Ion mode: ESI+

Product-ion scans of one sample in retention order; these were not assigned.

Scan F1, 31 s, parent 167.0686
84.957 Th, 18; 107.042 Th, 6; 120.044 Th, 7; 120.080 Th, 30; 120.980 Th, 6; 124.087 Th, 5; 125.989 Th, 11; 126.035 Th, 7; 162.010 Th, 5; 167.070 Th, 100

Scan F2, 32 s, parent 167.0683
84.949 Th, 13; 84.960 Th, 12; 95.046 Th, 8; 120.081 Th, 24; 135.992 Th, 6; 143.961 Th, 7; 149.027 Th, 9; 151.037 Th, 10; 162.008 Th, 7; 167.069 Th, 100

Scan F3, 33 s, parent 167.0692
107.068 Th, 9; 120.079 Th, 7; 121.068 Th, 9; 124.095 Th, 7; 125.991 Th, 14; 146.024 Th, 7; 146.048 Th, 10; 150.019 Th, 7; 152.952 Th, 7; 167.070 Th, 100

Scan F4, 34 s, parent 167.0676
84.958 Th, 24; 102.972 Th, 7; 125.037 Th, 9; 131.976 Th, 8; 132.834 Th, 10; 134.025 Th, 11; 142.954 Th, 8; 143.995 Th, 16; 158.971 Th, 8; 167.069 Th, 100

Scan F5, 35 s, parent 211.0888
126.086 Th, 77; 148.049 Th, 66; 153.022 Th, 86; 158.042 Th, 80; 167.070 Th, 63; 177.111 Th, 100; 194.995 Th, 63; 195.985 Th, 100; 198.051 Th, 80; 205.013 Th, 66

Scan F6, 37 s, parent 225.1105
161.045 Th, 10; 167.075 Th, 11; 171.039 Th, 12; 179.070 Th, 14; 196.128 Th, 9; 203.008 Th, 11; 206.039 Th, 14; 207.076 Th, 11; 209.078 Th, 12; 225.111 Th, 100

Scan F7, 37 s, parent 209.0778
100.075 Th, 7; 137.062 Th, 6; 142.963 Th, 6; 148.056 Th, 6; 149.052 Th, 11; 165.032 Th, 10; 165.072 Th, 6; 187.035 Th, 7; 189.040 Th, 6; 209.080 Th, 100

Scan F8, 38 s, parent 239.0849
113.037 Th, 76; 123.014 Th, 86; 125.018 Th, 70; 127.074 Th, 65; 134.041 Th, 62; 147.080 Th, 81; 156.050 Th, 100; 186.994 Th, 78; 200.069 Th, 68; 218.113 Th, 92

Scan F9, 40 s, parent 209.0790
150.057 Th, 9; 163.103 Th, 7; 165.066 Th, 9; 169.002 Th, 7; 181.085 Th, 10; 191.041 Th, 8; 191.081 Th, 8; 196.093 Th, 9; 199.019 Th, 9; 209.078 Th, 100

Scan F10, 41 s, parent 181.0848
123.069 Th, 6; 126.045 Th, 9; 137.059 Th, 6; 140.077 Th, 9; 140.950 Th, 6; 141.957 Th, 19; 155.048 Th, 7; 159.969 Th, 28; 165.020 Th, 6; 181.084 Th, 100

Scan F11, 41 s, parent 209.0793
126.043 Th, 10; 127.132 Th, 8; 149.055 Th, 7; 165.048 Th, 9; 165.086 Th, 13; 167.068 Th, 15; 184.076 Th, 8; 186.985 Th, 7; 189.105 Th, 8; 209.080 Th, 100

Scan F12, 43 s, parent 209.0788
118.027 Th, 7; 153.050 Th, 9; 165.005 Th, 5; 167.069 Th, 4; 197.062 Th, 7; 199.025 Th, 8; 207.073 Th, 6; 209.077 Th, 100

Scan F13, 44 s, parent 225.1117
122.095 Th, 5; 136.960 Th, 4; 151.096 Th, 4; 155.047 Th, 4; 160.051 Th, 4; 201.100 Th, 6; 207.073 Th, 5; 209.091 Th, 4; 215.036 Th, 5; 225.109 Th, 100

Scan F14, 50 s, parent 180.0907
98.068 Th, 8; 127.000 Th, 9; 142.069 Th, 12; 144.061 Th, 16; 151.065 Th, 18; 152.963 Th, 11; 153.142 Th, 8; 157.054 Th, 12; 171.085 Th, 100; 180.091 Th, 98

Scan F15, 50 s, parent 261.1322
118.045 Th, 5; 129.965 Th, 3; 151.071 Th, 3; 162.081 Th, 8; 171.084 Th, 21; 180.088 Th, 15; 183.094 Th, 4; 199.063 Th, 10; 205.044 Th, 3; 261.133 Th, 100

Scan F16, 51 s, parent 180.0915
83.053 Th, 7; 118.046 Th, 11; 127.053 Th, 11; 141.024 Th, 7; 143.117 Th, 6; 144.061 Th, 12; 158.082 Th, 7; 165.021 Th, 7; 171.084 Th, 81; 180.091 Th, 100

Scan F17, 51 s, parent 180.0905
109.042 Th, 5; 118.049 Th, 11; 125.016 Th, 5; 125.098 Th, 7; 146.044 Th, 4; 160.046 Th, 5; 162.084 Th, 9; 171.086 Th, 100; 172.081 Th, 6; 180.092 Th, 49

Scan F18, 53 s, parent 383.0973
143.105 Th, 12; 183.098 Th, 20; 223.093 Th, 14; 225.061 Th, 12; 225.110 Th, 35; 271.106 Th, 10; 303.111 Th, 11; 347.117 Th, 11; 364.974 Th, 10; 383.095 Th, 100

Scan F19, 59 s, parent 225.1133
151.016 Th, 5; 167.107 Th, 6; 173.053 Th, 6; 179.026 Th, 7; 183.102 Th, 7; 189.047 Th, 5; 191.103 Th, 7; 204.058 Th, 8; 204.136 Th, 7; 225.109 Th, 100

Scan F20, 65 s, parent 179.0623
94.019 Th, 90; 120.068 Th, 67; 137.085 Th, 67; 139.080 Th, 69; 142.030 Th, 56; 161.056 Th, 100; 164.004 Th, 77; 167.047 Th, 69; 168.035 Th, 77; 172.953 Th, 77

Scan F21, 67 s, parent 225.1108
99.081 Th, 3; 127.073 Th, 4; 160.041 Th, 5; 165.057 Th, 4; 168.036 Th, 6; 195.108 Th, 4; 202.977 Th, 4; 207.100 Th, 5; 207.171 Th, 4; 225.110 Th, 100

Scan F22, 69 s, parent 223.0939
124.038 Th, 4; 126.048 Th, 9; 152.042 Th, 5; 161.069 Th, 5; 166.037 Th, 4; 176.045 Th, 5; 190.960 Th, 4; 201.060 Th, 6; 221.058 Th, 5; 223.096 Th, 100

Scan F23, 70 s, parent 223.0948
93.069 Th, 3; 102.972 Th, 3; 115.054 Th, 3; 118.042 Th, 3; 126.043 Th, 4; 137.100 Th, 4; 160.057 Th, 3; 173.065 Th, 3; 204.123 Th, 3; 223.095 Th, 100

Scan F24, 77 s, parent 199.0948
96.088 Th, 13; 169.048 Th, 10; 175.080 Th, 17; 179.082 Th, 12; 181.088 Th, 18; 183.098 Th, 17; 184.042 Th, 12; 190.074 Th, 11; 195.022 Th, 11; 199.093 Th, 100

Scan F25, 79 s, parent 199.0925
121.075 Th, 10; 123.077 Th, 12; 128.119 Th, 12; 147.081 Th, 10; 167.068 Th, 11; 174.972 Th, 12; 176.973 Th, 16; 178.070 Th, 9; 181.089 Th, 10; 199.093 Th, 100

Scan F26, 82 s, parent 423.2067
117.093 Th, 6; 136.085 Th, 8; 139.039 Th, 11; 154.047 Th, 8; 222.161 Th, 8; 223.096 Th, 100; 224.090 Th, 12; 225.109 Th, 68; 244.106 Th, 8; 291.076 Th, 10

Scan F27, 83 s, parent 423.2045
139.039 Th, 3; 165.061 Th, 4; 221.077 Th, 5; 223.042 Th, 6; 223.096 Th, 100; 224.097 Th, 4; 225.053 Th, 4; 225.111 Th, 37; 291.086 Th, 24; 299.025 Th, 3

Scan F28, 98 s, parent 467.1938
161.061 Th, 7; 162.042 Th, 7; 171.035 Th, 7; 199.068 Th, 7; 265.109 Th, 10; 265.151 Th, 9; 267.118 Th, 15; 301.096 Th, 7; 361.170 Th, 10; 467.190 Th, 100

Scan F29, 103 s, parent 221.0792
107.086 Th, 6; 123.041 Th, 9; 135.940 Th, 5; 150.012 Th, 11; 165.054 Th, 5; 181.079 Th, 5; 183.048 Th, 5; 199.111 Th, 6; 209.041 Th, 6; 221.080 Th, 100

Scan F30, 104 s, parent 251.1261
139.069 Th, 9; 155.972 Th, 11; 166.026 Th, 11; 185.012 Th, 10; 195.040 Th, 9; 197.076 Th, 10; 209.060 Th, 12; 228.065 Th, 21; 248.761 Th, 12; 251.127 Th, 100

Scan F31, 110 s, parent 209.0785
120.079 Th, 5; 135.077 Th, 5; 147.034 Th, 9; 147.082 Th, 6; 150.045 Th, 5; 151.035 Th, 5; 154.118 Th, 6; 167.042 Th, 5; 203.017 Th, 5; 209.078 Th, 100

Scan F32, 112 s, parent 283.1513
107.071 Th, 11; 125.095 Th, 11; 155.058 Th, 9; 197.082 Th, 14; 209.106 Th, 9; 219.106 Th, 9; 221.042 Th, 10; 259.028 Th, 11; 281.138 Th, 13; 283.152 Th, 100

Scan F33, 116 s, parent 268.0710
165.088 Th, 94; 178.021 Th, 85; 182.908 Th, 76; 189.093 Th, 79; 205.977 Th, 94; 209.077 Th, 100; 221.077 Th, 82; 244.038 Th, 91; 249.145 Th, 97; 268.072 Th, 94

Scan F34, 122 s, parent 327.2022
89.058 Th, 72; 133.086 Th, 90; 134.088 Th, 20; 151.077 Th, 13; 177.111 Th, 42; 221.138 Th, 14; 239.146 Th, 13; 307.155 Th, 12; 325.163 Th, 60; 327.199 Th, 100

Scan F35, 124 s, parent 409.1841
109.027 Th, 3; 120.098 Th, 3; 163.035 Th, 3; 184.071 Th, 3; 209.082 Th, 5; 221.084 Th, 3; 223.099 Th, 3; 268.073 Th, 3; 365.150 Th, 12; 409.186 Th, 100

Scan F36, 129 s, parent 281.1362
139.077 Th, 9; 165.020 Th, 10; 186.098 Th, 8; 188.066 Th, 7; 225.067 Th, 9; 244.059 Th, 9; 246.022 Th, 8; 247.095 Th, 9; 265.143 Th, 26; 281.137 Th, 100

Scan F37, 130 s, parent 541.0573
156.012 Th, 42; 157.015 Th, 4; 267.159 Th, 10; 269.139 Th, 6; 271.032 Th, 100; 272.029 Th, 7; 273.028 Th, 7; 281.135 Th, 4; 283.154 Th, 8; 406.165 Th, 3

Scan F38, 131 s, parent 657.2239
116.028 Th, 5; 156.010 Th, 33; 207.138 Th, 4; 225.148 Th, 4; 271.032 Th, 100; 272.034 Th, 18; 273.027 Th, 8; 323.145 Th, 3; 409.190 Th, 5; 410.193 Th, 3

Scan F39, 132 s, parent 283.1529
197.055 Th, 3; 209.094 Th, 3; 209.118 Th, 4; 225.113 Th, 3; 237.042 Th, 3; 246.193 Th, 3; 265.139 Th, 14; 267.161 Th, 6; 281.130 Th, 9; 283.151 Th, 100

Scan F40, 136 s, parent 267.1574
93.070 Th, 6; 151.038 Th, 8; 154.121 Th, 7; 187.077 Th, 6; 189.089 Th, 7; 193.058 Th, 7; 207.067 Th, 8; 209.081 Th, 7; 209.120 Th, 7; 267.160 Th, 100

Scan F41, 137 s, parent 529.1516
137.025 Th, 17; 267.157 Th, 23; 281.140 Th, 19; 283.153 Th, 21; 283.202 Th, 11; 285.293 Th, 11; 317.090 Th, 15; 318.083 Th, 12; 527.212 Th, 12; 529.149 Th, 100

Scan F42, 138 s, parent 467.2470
183.064 Th, 8; 239.120 Th, 4; 251.126 Th, 4; 257.081 Th, 20; 258.078 Th, 4; 271.088 Th, 3; 281.136 Th, 5; 283.148 Th, 3; 375.120 Th, 3; 467.247 Th, 100

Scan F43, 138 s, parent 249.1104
83.084 Th, 12; 110.042 Th, 13; 159.081 Th, 13; 173.062 Th, 13; 183.040 Th, 18; 193.064 Th, 13; 194.046 Th, 14; 204.088 Th, 14; 242.114 Th, 14; 249.113 Th, 100

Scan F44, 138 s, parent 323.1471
184.076 Th, 9; 194.059 Th, 8; 198.092 Th, 11; 228.069 Th, 9; 247.136 Th, 14; 275.111 Th, 9; 305.132 Th, 14; 306.136 Th, 12; 307.154 Th, 15; 323.149 Th, 100

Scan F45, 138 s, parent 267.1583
125.060 Th, 5; 171.107 Th, 5; 205.156 Th, 5; 209.117 Th, 6; 241.003 Th, 5; 245.069 Th, 5; 249.118 Th, 6; 256.053 Th, 5; 265.139 Th, 6; 267.155 Th, 100

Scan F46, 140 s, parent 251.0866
107.079 Th, 62; 129.069 Th, 60; 137.093 Th, 67; 151.073 Th, 100; 175.049 Th, 58; 178.071 Th, 62; 191.127 Th, 62; 193.085 Th, 60; 207.080 Th, 77; 227.061 Th, 90

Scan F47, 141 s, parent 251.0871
85.028 Th, 59; 95.091 Th, 45; 125.059 Th, 32; 127.048 Th, 29; 131.087 Th, 29; 177.008 Th, 41; 191.072 Th, 40; 205.050 Th, 37; 208.139 Th, 33; 251.089 Th, 100

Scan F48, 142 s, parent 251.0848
98.973 Th, 24; 107.048 Th, 100; 158.999 Th, 29; 162.034 Th, 26; 175.114 Th, 21; 183.995 Th, 20; 185.088 Th, 20; 193.067 Th, 31; 219.018 Th, 25; 237.031 Th, 25

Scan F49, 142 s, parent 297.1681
97.028 Th, 6; 145.070 Th, 6; 148.003 Th, 6; 149.057 Th, 6; 187.080 Th, 7; 207.098 Th, 8; 211.131 Th, 6; 279.077 Th, 6; 295.152 Th, 8; 297.168 Th, 100

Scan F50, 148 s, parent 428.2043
104.106 Th, 41; 179.079 Th, 12; 184.078 Th, 38; 217.077 Th, 22; 239.091 Th, 11; 251.124 Th, 11; 254.099 Th, 13; 267.157 Th, 20; 410.174 Th, 12; 428.209 Th, 100

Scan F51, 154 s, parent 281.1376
121.026 Th, 13; 123.041 Th, 11; 165.085 Th, 10; 173.131 Th, 10; 211.072 Th, 8; 225.113 Th, 11; 251.128 Th, 12; 265.142 Th, 14; 279.118 Th, 8; 281.135 Th, 100

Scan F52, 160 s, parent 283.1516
123.040 Th, 74; 143.106 Th, 9; 167.074 Th, 16; 183.096 Th, 8; 225.109 Th, 15; 243.152 Th, 9; 259.095 Th, 11; 265.145 Th, 46; 281.105 Th, 9; 283.149 Th, 100

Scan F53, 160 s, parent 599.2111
167.070 Th, 22; 205.048 Th, 89; 225.114 Th, 27; 247.096 Th, 21; 249.113 Th, 23; 252.123 Th, 24; 307.156 Th, 21; 339.178 Th, 44; 397.200 Th, 19; 599.203 Th, 100

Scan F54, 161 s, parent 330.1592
155.110 Th, 12; 211.077 Th, 20; 225.091 Th, 12; 237.090 Th, 78; 251.104 Th, 15; 275.105 Th, 20; 293.114 Th, 15; 308.149 Th, 15; 311.127 Th, 100; 330.164 Th, 93

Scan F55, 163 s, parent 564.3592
89.059 Th, 62; 133.089 Th, 58; 177.112 Th, 16; 267.156 Th, 24; 305.135 Th, 14; 321.127 Th, 37; 323.142 Th, 27; 547.328 Th, 75; 548.342 Th, 25; 564.362 Th, 100

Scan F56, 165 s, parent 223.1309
109.099 Th, 5; 133.068 Th, 5; 160.063 Th, 5; 167.097 Th, 4; 171.966 Th, 5; 192.087 Th, 5; 192.112 Th, 5; 205.087 Th, 6; 207.145 Th, 6; 223.132 Th, 100

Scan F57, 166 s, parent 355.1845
95.085 Th, 6; 170.062 Th, 7; 185.082 Th, 9; 272.068 Th, 7; 290.140 Th, 6; 331.164 Th, 10; 352.671 Th, 9; 353.190 Th, 48; 353.676 Th, 7; 355.184 Th, 100

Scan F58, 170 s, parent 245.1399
83.084 Th, 9; 97.099 Th, 13; 125.094 Th, 21; 143.106 Th, 5; 171.098 Th, 9; 183.131 Th, 5; 186.129 Th, 5; 189.115 Th, 22; 227.134 Th, 6; 245.137 Th, 100

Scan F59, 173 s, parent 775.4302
159.003 Th, 1; 231.061 Th, 1; 379.176 Th, 1; 389.145 Th, 1; 407.202 Th, 1; 447.126 Th, 1; 755.470 Th, 1; 771.469 Th, 1; 772.471 Th, 1; 775.430 Th, 100

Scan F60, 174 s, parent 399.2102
155.105 Th, 3; 211.094 Th, 15; 212.099 Th, 3; 330.112 Th, 3; 331.115 Th, 3; 396.699 Th, 20; 397.150 Th, 3; 397.211 Th, 6; 397.703 Th, 5; 399.210 Th, 100

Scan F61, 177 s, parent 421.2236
167.070 Th, 15; 173.057 Th, 10; 205.087 Th, 26; 217.087 Th, 18; 235.097 Th, 7; 265.108 Th, 7; 401.159 Th, 8; 418.716 Th, 14; 419.214 Th, 6; 421.223 Th, 100

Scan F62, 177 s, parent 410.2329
87.042 Th, 14; 89.059 Th, 100; 133.084 Th, 40; 177.116 Th, 20; 188.104 Th, 17; 238.127 Th, 18; 305.156 Th, 16; 349.175 Th, 17; 405.210 Th, 15; 410.232 Th, 24

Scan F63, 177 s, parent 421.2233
167.070 Th, 6; 173.059 Th, 8; 190.064 Th, 5; 205.085 Th, 10; 217.084 Th, 8; 235.097 Th, 7; 401.164 Th, 4; 418.716 Th, 10; 419.210 Th, 4; 421.223 Th, 100

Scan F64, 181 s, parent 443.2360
89.059 Th, 4; 133.085 Th, 2; 349.187 Th, 1; 388.220 Th, 1; 432.246 Th, 3; 432.743 Th, 2; 440.228 Th, 6; 440.730 Th, 12; 441.233 Th, 3; 443.236 Th, 100

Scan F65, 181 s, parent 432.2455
89.059 Th, 100; 133.087 Th, 82; 177.110 Th, 42; 188.103 Th, 20; 194.103 Th, 16; 305.158 Th, 48; 349.185 Th, 28; 393.205 Th, 29; 405.207 Th, 18; 432.241 Th, 23

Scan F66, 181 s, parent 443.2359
89.059 Th, 3; 133.087 Th, 2; 177.110 Th, 1; 305.159 Th, 1; 432.243 Th, 3; 432.751 Th, 2; 440.226 Th, 3; 440.730 Th, 9; 441.232 Th, 4; 443.237 Th, 100

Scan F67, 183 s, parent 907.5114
193.084 Th, 1; 249.111 Th, 1; 375.032 Th, 1; 466.539 Th, 1; 487.667 Th, 1; 587.177 Th, 2; 622.718 Th, 1; 683.226 Th, 1; 903.561 Th, 2; 907.509 Th, 100

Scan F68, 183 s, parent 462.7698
89.058 Th, 73; 133.086 Th, 80; 177.111 Th, 39; 207.052 Th, 34; 305.156 Th, 32; 349.188 Th, 27; 393.213 Th, 28; 437.231 Th, 38; 454.260 Th, 100; 454.769 Th, 35

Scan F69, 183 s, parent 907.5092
133.083 Th, 2; 267.091 Th, 1; 313.106 Th, 1; 419.126 Th, 1; 477.112 Th, 1; 499.198 Th, 1; 507.259 Th, 1; 529.149 Th, 1; 903.545 Th, 1; 907.510 Th, 100

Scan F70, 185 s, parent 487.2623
133.085 Th, 4; 291.154 Th, 3; 393.208 Th, 4; 454.271 Th, 3; 462.242 Th, 3; 476.260 Th, 5; 484.254 Th, 18; 484.751 Th, 11; 485.272 Th, 6; 487.262 Th, 100

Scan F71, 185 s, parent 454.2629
89.058 Th, 58; 133.085 Th, 100; 265.164 Th, 29; 305.169 Th, 29; 349.189 Th, 73; 405.212 Th, 29; 435.267 Th, 37; 437.252 Th, 46; 451.240 Th, 37; 452.198 Th, 26

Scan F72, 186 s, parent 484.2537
89.059 Th, 14; 133.085 Th, 6; 177.109 Th, 10; 291.160 Th, 5; 437.236 Th, 9; 462.740 Th, 8; 476.275 Th, 13; 476.777 Th, 11; 481.234 Th, 5; 484.255 Th, 100

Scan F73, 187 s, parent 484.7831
89.058 Th, 61; 133.089 Th, 85; 251.080 Th, 30; 393.215 Th, 30; 437.238 Th, 37; 476.270 Th, 100; 476.775 Th, 46; 477.277 Th, 36; 482.269 Th, 37; 483.251 Th, 58

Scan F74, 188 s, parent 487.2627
89.058 Th, 7; 131.067 Th, 3; 133.087 Th, 14; 145.089 Th, 3; 175.079 Th, 3; 177.105 Th, 4; 484.254 Th, 27; 484.753 Th, 15; 485.252 Th, 9; 487.264 Th, 100

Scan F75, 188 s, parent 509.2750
89.060 Th, 3; 133.085 Th, 3; 181.050 Th, 23; 343.102 Th, 5; 498.278 Th, 4; 498.788 Th, 2; 506.267 Th, 14; 506.769 Th, 10; 507.271 Th, 6; 509.276 Th, 100

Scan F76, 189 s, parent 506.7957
89.059 Th, 16; 133.085 Th, 26; 177.114 Th, 9; 181.050 Th, 100; 251.080 Th, 8; 313.175 Th, 6; 343.105 Th, 13; 449.231 Th, 7; 498.289 Th, 17; 498.791 Th, 7

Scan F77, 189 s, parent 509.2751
89.059 Th, 3; 133.087 Th, 3; 181.050 Th, 14; 199.059 Th, 2; 343.101 Th, 2; 498.281 Th, 3; 506.265 Th, 18; 506.767 Th, 11; 507.271 Th, 6; 509.275 Th, 100

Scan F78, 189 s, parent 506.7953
89.060 Th, 46; 133.087 Th, 57; 177.113 Th, 20; 181.050 Th, 100; 199.061 Th, 27; 207.055 Th, 18; 343.104 Th, 24; 405.208 Th, 21; 437.235 Th, 18; 498.282 Th, 38

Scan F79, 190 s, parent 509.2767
89.060 Th, 6; 133.088 Th, 4; 177.109 Th, 2; 181.050 Th, 7; 498.285 Th, 6; 498.791 Th, 3; 506.269 Th, 16; 506.772 Th, 8; 507.277 Th, 5; 509.276 Th, 100

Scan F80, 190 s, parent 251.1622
94.067 Th, 7; 146.111 Th, 5; 149.036 Th, 6; 149.094 Th, 6; 174.053 Th, 7; 179.069 Th, 5; 200.066 Th, 5; 235.130 Th, 10; 241.130 Th, 7; 251.164 Th, 100

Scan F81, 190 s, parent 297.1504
151.074 Th, 17; 153.086 Th, 18; 163.118 Th, 18; 199.073 Th, 21; 225.095 Th, 20; 237.091 Th, 46; 238.093 Th, 26; 279.138 Th, 48; 285.135 Th, 17; 297.150 Th, 100

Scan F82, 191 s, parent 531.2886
89.060 Th, 4; 133.085 Th, 5; 251.163 Th, 1; 305.155 Th, 1; 520.293 Th, 6; 520.800 Th, 4; 528.279 Th, 19; 528.782 Th, 12; 529.279 Th, 6; 531.288 Th, 100

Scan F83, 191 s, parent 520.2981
89.059 Th, 100; 133.084 Th, 100; 145.082 Th, 19; 177.114 Th, 38; 217.106 Th, 21; 393.208 Th, 30; 481.263 Th, 23; 493.266 Th, 21; 509.306 Th, 27; 520.291 Th, 53

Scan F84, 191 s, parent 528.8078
89.057 Th, 46; 133.086 Th, 68; 165.087 Th, 22; 181.052 Th, 34; 207.058 Th, 35; 251.082 Th, 26; 493.274 Th, 24; 506.780 Th, 23; 520.297 Th, 100; 520.798 Th, 59

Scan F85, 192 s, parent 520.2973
89.059 Th, 100; 133.085 Th, 91; 177.111 Th, 34; 283.170 Th, 18; 335.191 Th, 19; 393.215 Th, 26; 437.234 Th, 28; 449.237 Th, 24; 481.263 Th, 36; 520.302 Th, 38

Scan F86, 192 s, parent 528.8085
89.058 Th, 54; 133.087 Th, 44; 177.110 Th, 39; 437.225 Th, 21; 449.241 Th, 22; 481.261 Th, 29; 520.294 Th, 100; 520.805 Th, 19; 527.247 Th, 38; 527.282 Th, 35

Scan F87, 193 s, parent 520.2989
87.041 Th, 22; 89.059 Th, 100; 133.085 Th, 43; 177.116 Th, 47; 210.119 Th, 20; 249.149 Th, 19; 393.205 Th, 23; 437.243 Th, 20; 481.262 Th, 21; 520.304 Th, 21

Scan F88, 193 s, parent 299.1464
98.943 Th, 7; 142.089 Th, 6; 205.144 Th, 7; 223.124 Th, 8; 247.135 Th, 7; 247.177 Th, 8; 257.183 Th, 7; 283.154 Th, 7; 284.156 Th, 7; 299.147 Th, 100

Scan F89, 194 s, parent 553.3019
89.059 Th, 5; 133.088 Th, 3; 177.113 Th, 3; 313.174 Th, 2; 542.310 Th, 8; 542.810 Th, 6; 550.289 Th, 19; 550.796 Th, 10; 551.297 Th, 7; 553.301 Th, 100

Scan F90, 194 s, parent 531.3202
89.059 Th, 100; 131.071 Th, 14; 133.085 Th, 73; 145.087 Th, 13; 177.113 Th, 61; 189.110 Th, 12; 199.129 Th, 19; 283.176 Th, 11; 528.286 Th, 18; 528.778 Th, 22

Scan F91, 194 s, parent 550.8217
89.058 Th, 71; 207.055 Th, 31; 335.190 Th, 34; 393.212 Th, 47; 449.236 Th, 32; 525.294 Th, 57; 542.307 Th, 100; 542.816 Th, 67; 543.312 Th, 52; 549.285 Th, 35

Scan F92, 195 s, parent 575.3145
89.058 Th, 3; 133.084 Th, 6; 564.332 Th, 6; 564.826 Th, 5; 572.305 Th, 18; 572.803 Th, 6; 572.839 Th, 7; 573.194 Th, 3; 573.337 Th, 3; 575.314 Th, 100

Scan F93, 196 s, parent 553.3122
89.060 Th, 100; 133.087 Th, 75; 177.112 Th, 56; 214.131 Th, 14; 415.257 Th, 12; 459.280 Th, 14; 531.311 Th, 14; 550.295 Th, 47; 550.792 Th, 21; 551.289 Th, 25

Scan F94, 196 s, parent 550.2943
89.060 Th, 100; 102.070 Th, 19; 131.069 Th, 21; 133.085 Th, 60; 145.089 Th, 23; 177.113 Th, 56; 247.130 Th, 19; 542.307 Th, 28; 547.306 Th, 17; 550.292 Th, 82

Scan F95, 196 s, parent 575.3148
89.059 Th, 3; 133.087 Th, 3; 493.256 Th, 1; 564.325 Th, 6; 564.827 Th, 4; 565.325 Th, 2; 572.307 Th, 24; 572.810 Th, 10; 573.311 Th, 4; 575.314 Th, 100

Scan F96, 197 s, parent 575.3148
89.060 Th, 5; 133.087 Th, 5; 177.111 Th, 2; 351.216 Th, 4; 564.321 Th, 8; 564.822 Th, 6; 572.302 Th, 13; 572.804 Th, 8; 573.309 Th, 6; 575.314 Th, 100

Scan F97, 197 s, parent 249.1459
119.083 Th, 4; 144.065 Th, 6; 151.046 Th, 4; 159.073 Th, 5; 173.026 Th, 4; 203.186 Th, 5; 222.065 Th, 4; 228.099 Th, 4; 240.117 Th, 5; 249.147 Th, 100

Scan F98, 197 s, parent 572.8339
133.088 Th, 100; 155.097 Th, 28; 177.111 Th, 77; 205.127 Th, 24; 267.159 Th, 38; 351.203 Th, 23; 564.320 Th, 26; 564.346 Th, 28; 564.827 Th, 46; 565.828 Th, 24

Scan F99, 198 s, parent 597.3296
89.057 Th, 3; 133.086 Th, 3; 177.113 Th, 3; 586.337 Th, 7; 586.839 Th, 3; 594.320 Th, 19; 594.818 Th, 12; 595.278 Th, 3; 595.344 Th, 8; 597.328 Th, 100

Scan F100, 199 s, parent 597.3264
89.058 Th, 3; 133.087 Th, 4; 177.123 Th, 2; 586.337 Th, 5; 586.834 Th, 5; 587.327 Th, 3; 594.316 Th, 18; 594.821 Th, 9; 595.341 Th, 10; 597.327 Th, 100
